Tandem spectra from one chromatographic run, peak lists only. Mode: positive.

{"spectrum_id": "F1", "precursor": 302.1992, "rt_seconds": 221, "mz": [302.198, 99.080, 162.079, 248.006, 300.193, 266.959, 85.025, 99.063, 159.101, 213.007, 183.065, 257.010, 81.069, 154.945, 300.144, 221.981, 215.051, 162.024, 84.082, 170.059, 231.040, 239.037, 253.163, 145.049, 166.981, 207.107, 276.135, 136.935], "intensity": [1000, 281, 114, 111, 111, 108, 105, 101, 101, 98, 95, 95, 88, 82, 82, 78, 75, 72, 69, 69, 69, 69, 69, 65, 65, 65, 65, 62]}

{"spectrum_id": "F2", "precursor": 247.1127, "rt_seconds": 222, "mz": [247.113, 144.085, 144.103, 230.082, 88.021, 189.011, 86.098, 101.040, 183.158, 129.072, 201.109, 120.082, 145.108, 169.010, 124.119, 162.020, 116.016, 165.989, 216.128, 86.986, 204.028, 133.107, 130.049, 200.165, 233.055, 76.023, 102.040, 184.005], "intensity": [1000, 272, 221, 219, 180, 110, 103, 103, 87, 75, 66, 64, 64, 64, 59, 59, 57, 57, 57, 55, 55, 50, 48, 48, 46, 43, 41, 41]}

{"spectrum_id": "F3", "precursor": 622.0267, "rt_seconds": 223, "mz": [622.031, 540.008, 413.979, 331.956, 455.988, 291.938, 245.934, 558.027, 351.961, 269.940, 609.240, 171.077, 393.982, 541.006, 443.127, 289.940, 311.955, 329.962, 274.930, 477.994, 620.375, 182.969, 285.968, 364.014, 125.993, 130.111, 371.969, 475.998], "intensity": [1000, 112, 74, 45, 42, 42, 37, 36, 33, 31, 29, 28, 27, 27, 26, 25, 25, 25, 24, 24, 23, 23, 22, 21, 21, 21, 21, 21]}

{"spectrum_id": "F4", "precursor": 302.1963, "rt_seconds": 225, "mz": [302.199, 240.032, 186.097, 99.086, 162.016, 193.987, 165.067, 145.050, 199.128, 97.027, 136.042, 283.128, 81.072, 282.162, 289.939, 200.972, 223.071, 125.102, 176.037, 257.012, 261.852, 222.060, 229.082], "intensity": [1000, 179, 175, 130, 130, 118, 102, 98, 98, 85, 85, 85, 81, 81, 81, 77, 73, 69, 69, 69, 65, 61, 61]}

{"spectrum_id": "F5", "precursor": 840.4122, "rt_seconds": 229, "mz": [640.295, 440.255, 201.127, 330.128, 840.417, 401.164, 259.096, 241.081, 641.294, 440.214, 169.099, 346.408, 240.136, 199.071, 241.140, 383.151, 283.173, 302.138, 311.178, 402.172, 258.145, 265.104, 753.963, 587.294, 678.344, 558.460, 634.956, 640.196], "intensity": [1000, 808, 768, 688, 607, 549, 415, 371, 335, 312, 290, 286, 272, 241, 241, 232, 201, 183, 165, 161, 156, 152, 152, 147, 147, 143, 143, 143]}

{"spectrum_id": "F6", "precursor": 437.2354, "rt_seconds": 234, "mz": [437.233, 120.083, 435.227, 136.074, 402.724, 433.830, 258.109, 172.062, 401.151, 251.105, 432.196, 267.060, 156.066, 252.892, 390.162, 435.194, 251.971, 272.198, 281.937, 347.040, 386.014, 391.178, 173.129, 235.868, 250.984, 318.043, 255.146, 397.240], "intensity": [1000, 114, 93, 88, 67, 65, 64, 60, 60, 57, 55, 53, 52, 50, 50, 50, 48, 47, 47, 45, 45, 45, 43, 43, 43, 43, 41, 41]}

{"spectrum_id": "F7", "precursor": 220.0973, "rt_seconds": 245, "mz": [220.100, 174.095, 173.049, 149.015, 162.027, 148.994, 79.056, 173.113, 177.125, 209.035, 193.184, 167.025, 179.041, 193.018, 130.044, 107.048, 130.069, 217.031], "intensity": [1000, 333, 131, 120, 120, 105, 94, 94, 94, 90, 86, 82, 82, 82, 79, 75, 71, 45]}

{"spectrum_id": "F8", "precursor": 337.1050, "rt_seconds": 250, "mz": [337.104, 209.076, 135.108, 275.214, 263.007, 299.145, 263.036, 120.013, 321.186, 335.127, 113.100, 137.013, 310.115, 122.034, 263.141, 308.683, 149.015, 151.006, 86.094, 118.967, 187.834, 308.099, 316.150, 335.170, 120.080, 165.003, 254.081, 293.044], "intensity": [1000, 145, 141, 133, 129, 129, 113, 109, 109, 109, 105, 105, 105, 101, 97, 97, 93, 93, 89, 89, 89, 89, 89, 89, 85, 85, 85, 85]}

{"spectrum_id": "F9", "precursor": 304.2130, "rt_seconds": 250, "mz": [304.216, 85.028, 260.030, 140.068, 155.083, 227.121, 240.107, 201.936, 87.035, 219.956, 223.046, 207.054, 257.989, 259.047, 281.047, 169.098, 141.074, 205.049, 145.042, 180.101, 181.127, 144.108, 246.094, 254.111, 278.038, 289.241, 263.032, 138.098], "intensity": [1000, 228, 125, 118, 111, 111, 100, 97, 90, 90, 90, 86, 86, 86, 86, 83, 80, 80, 76, 76, 76, 69, 69, 69, 69, 69, 62, 59]}

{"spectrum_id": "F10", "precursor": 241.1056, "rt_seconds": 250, "mz": [241.104, 120.082, 172.041, 180.035, 185.029, 222.116, 195.108, 232.073, 162.071, 180.061, 162.014, 222.987, 105.032], "intensity": [1000, 114, 69, 69, 60, 60, 56, 56, 45, 45, 40, 40, 38]}

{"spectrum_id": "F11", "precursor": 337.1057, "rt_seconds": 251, "mz": [337.104, 136.063, 200.016, 183.115, 308.218, 84.079, 335.174, 184.069, 185.873, 335.144, 323.081, 204.127, 272.878, 113.991, 118.088, 262.996, 317.126, 193.066, 315.050, 263.022, 326.099, 166.064, 268.098, 313.109, 178.094, 249.100, 322.086, 328.101], "intensity": [1000, 185, 162, 155, 155, 136, 136, 132, 132, 132, 128, 117, 117, 113, 109, 109, 109, 106, 106, 102, 102, 94, 94, 94, 91, 91, 91, 91]}

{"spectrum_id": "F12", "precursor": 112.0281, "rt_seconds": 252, "mz": [112.029, 99.023, 93.016, 90.017, 100.024, 88.025, 97.026, 103.022, 75.007], "intensity": [1000, 194, 141, 113, 99, 93, 87, 76, 62]}

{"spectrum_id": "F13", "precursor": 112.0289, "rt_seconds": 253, "mz": [112.029, 93.020, 99.020, 91.018], "intensity": [1000, 226, 135, 78]}

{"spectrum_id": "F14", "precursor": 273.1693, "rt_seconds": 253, "mz": [273.167, 244.090, 120.085, 152.013, 112.085, 184.984, 85.023, 229.016, 239.045, 188.114, 177.008, 220.954, 149.013, 250.107, 233.899, 271.094], "intensity": [1000, 169, 149, 109, 106, 96, 89, 89, 89, 83, 76, 76, 63, 56, 53, 53]}

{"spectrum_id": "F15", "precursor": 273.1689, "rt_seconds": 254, "mz": [273.168, 174.078, 227.182, 153.009, 236.119, 147.121, 177.037, 230.126, 265.000, 111.024, 242.888, 151.111, 201.169, 271.227, 271.147, 74.977, 271.112, 104.070, 184.993, 85.025], "intensity": [1000, 160, 136, 126, 116, 106, 102, 99, 96, 92, 92, 85, 85, 75, 72, 68, 68, 61, 58, 55]}

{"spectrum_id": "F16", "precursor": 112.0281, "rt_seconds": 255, "mz": [112.029, 93.019, 97.027, 98.028, 75.011, 99.010, 100.034, 84.014, 106.014, 79.019], "intensity": [1000, 178, 126, 106, 101, 95, 95, 83, 83, 78]}

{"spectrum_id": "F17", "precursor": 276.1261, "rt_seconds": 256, "mz": [276.128, 259.107, 231.114, 172.130, 77.021, 107.043, 218.102, 274.204, 174.039, 244.167, 186.063, 214.020, 186.901, 105.046, 250.049, 99.046, 116.071, 205.213, 162.023, 258.119, 141.087, 170.094, 230.122, 240.151, 224.990, 182.957, 161.025, 180.170], "intensity": [1000, 204, 174, 109, 105, 105, 99, 99, 95, 95, 92, 92, 89, 82, 82, 79, 79, 79, 76, 76, 72, 69, 69, 69, 66, 62, 56, 53]}

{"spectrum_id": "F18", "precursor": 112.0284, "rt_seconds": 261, "mz": [112.029, 93.022, 88.024, 110.013, 106.017], "intensity": [1000, 211, 179, 108, 39]}

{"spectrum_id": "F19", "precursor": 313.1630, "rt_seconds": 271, "mz": [313.164, 149.063, 149.012, 131.001, 311.258, 239.045, 223.051, 238.981, 192.979, 183.002, 185.119, 93.055, 221.998, 270.884, 276.985, 203.009, 311.103, 311.167, 239.015, 132.014, 184.021, 233.026, 137.986, 283.089, 189.035, 208.079, 133.063, 135.005], "intensity": [1000, 286, 116, 99, 91, 80, 69, 67, 65, 59, 59, 57, 55, 55, 53, 51, 48, 48, 46, 44, 44, 44, 42, 42, 40, 40, 38, 38]}

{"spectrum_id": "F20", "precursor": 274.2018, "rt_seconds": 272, "mz": [274.205, 85.029, 189.007, 189.035, 86.031, 263.042, 183.067, 222.145, 229.017, 131.002, 209.000, 97.990, 164.983, 177.955, 95.083, 222.932, 166.922, 182.960, 199.003, 215.122, 252.061, 208.897], "intensity": [1000, 250, 138, 128, 99, 96, 93, 83, 80, 77, 70, 67, 64, 64, 61, 61, 51, 51, 51, 51, 48, 45]}

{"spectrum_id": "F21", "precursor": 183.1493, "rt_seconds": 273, "mz": [183.147, 156.137, 141.957, 159.971, 113.967, 177.976, 168.072, 97.968, 137.051, 146.022, 157.148, 142.962, 113.027, 151.111, 150.058, 115.976, 160.969, 155.050], "intensity": [1000, 758, 357, 347, 177, 136, 109, 99, 99, 85, 82, 75, 71, 71, 65, 51, 48, 41]}

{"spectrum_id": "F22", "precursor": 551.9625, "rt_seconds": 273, "mz": [159.092, 245.096, 237.137, 527.290, 262.112, 187.086, 526.942, 527.614, 209.140, 132.080, 144.078, 166.059, 160.102, 528.278, 130.075, 220.107, 545.950, 544.467, 162.077, 430.258, 483.244, 517.628, 548.895, 538.488, 96.074, 267.179, 115.087, 263.086], "intensity": [1000, 314, 301, 287, 246, 221, 212, 207, 171, 164, 146, 134, 128, 109, 100, 98, 98, 93, 91, 91, 89, 89, 84, 82, 80, 80, 75, 75]}

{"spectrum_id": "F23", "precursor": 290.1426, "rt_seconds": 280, "mz": [290.144, 212.113, 273.113, 186.149, 274.112, 132.012, 244.141, 260.034, 230.113, 154.121, 258.112, 198.080, 197.040, 263.172, 135.122, 100.010, 135.082, 211.149, 199.116, 233.186, 246.020, 172.949, 239.106, 185.995, 245.149, 107.084, 152.003, 218.110], "intensity": [1000, 206, 152, 150, 123, 110, 101, 78, 74, 70, 70, 67, 61, 56, 54, 52, 52, 52, 51, 51, 51, 49, 49, 45, 45, 43, 43, 43]}

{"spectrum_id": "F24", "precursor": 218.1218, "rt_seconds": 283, "mz": [218.122, 172.075, 167.007, 215.941, 112.029, 152.978, 116.055, 95.085, 167.023, 193.017, 205.022, 199.090, 105.039, 97.101, 149.012, 177.014, 173.047, 195.019, 114.127, 210.097], "intensity": [1000, 109, 99, 96, 93, 84, 78, 71, 71, 68, 68, 65, 62, 59, 56, 56, 53, 50, 47, 34]}

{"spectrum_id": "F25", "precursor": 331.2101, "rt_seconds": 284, "mz": [331.211, 329.195, 149.060, 180.063, 233.031, 136.011, 255.121, 316.949, 133.028, 149.009, 259.005, 215.095, 109.103, 118.918, 195.824, 89.063, 203.207, 223.047, 268.034, 199.040, 109.062, 186.026, 122.029, 127.106, 136.932, 190.886, 281.073, 284.057], "intensity": [1000, 172, 78, 68, 52, 50, 48, 47, 43, 42, 41, 38, 36, 34, 34, 33, 32, 32, 32, 29, 28, 28, 27, 27, 27, 27, 27, 27]}

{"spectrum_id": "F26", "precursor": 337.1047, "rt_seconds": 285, "mz": [337.104, 149.012, 151.011, 335.132, 264.001, 335.225, 147.086, 216.918, 327.122, 225.082, 188.891, 263.005, 266.258, 335.190, 238.958, 186.972, 265.042, 195.014, 335.098, 217.074, 307.048, 307.171, 229.079, 225.149, 268.931, 265.115, 262.962, 211.015], "intensity": [1000, 149, 126, 121, 112, 101, 98, 96, 96, 93, 84, 81, 79, 76, 70, 67, 65, 62, 62, 59, 59, 59, 53, 51, 48, 42, 37, 31]}

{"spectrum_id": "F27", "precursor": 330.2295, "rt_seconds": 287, "mz": [330.231, 127.112, 149.060, 109.097, 311.124, 259.008, 293.099, 172.088, 184.088, 129.081, 162.018, 283.110, 301.086, 303.011, 258.079, 249.067, 261.004, 240.095, 298.844, 314.174, 199.079, 291.046, 187.068, 243.096, 263.043, 313.164, 168.975, 233.026], "intensity": [1000, 455, 382, 222, 185, 131, 116, 109, 109, 98, 98, 91, 91, 91, 84, 80, 76, 73, 73, 73, 69, 69, 65, 65, 65, 65, 62, 62]}

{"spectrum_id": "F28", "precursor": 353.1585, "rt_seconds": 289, "mz": [353.157, 266.979, 291.106, 132.011, 259.022, 87.102, 227.091, 205.051, 299.104, 272.062, 202.951, 288.133, 333.110, 346.153, 158.928, 223.020, 220.026, 221.108, 346.748, 345.255, 336.172, 149.010, 231.051, 311.161, 347.295, 351.122, 233.018, 346.361], "intensity": [1000, 221, 160, 152, 127, 119, 119, 115, 115, 111, 107, 107, 107, 107, 90, 90, 86, 82, 82, 78, 74, 70, 70, 70, 70, 70, 66, 66]}

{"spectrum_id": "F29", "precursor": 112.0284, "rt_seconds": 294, "mz": [112.029, 93.021, 99.019, 106.027, 103.022, 83.995, 84.013, 88.018], "intensity": [1000, 917, 562, 124, 120, 116, 92, 92]}

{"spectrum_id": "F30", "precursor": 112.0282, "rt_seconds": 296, "mz": [112.028, 93.020, 90.016, 97.027, 99.020, 98.026, 84.015, 79.020], "intensity": [1000, 603, 238, 135, 131, 127, 111, 98]}

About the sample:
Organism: Mus musculus
Mass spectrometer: maXis
Treatment: poly I:C, no Streptococcus
Material: fetal liver
Project: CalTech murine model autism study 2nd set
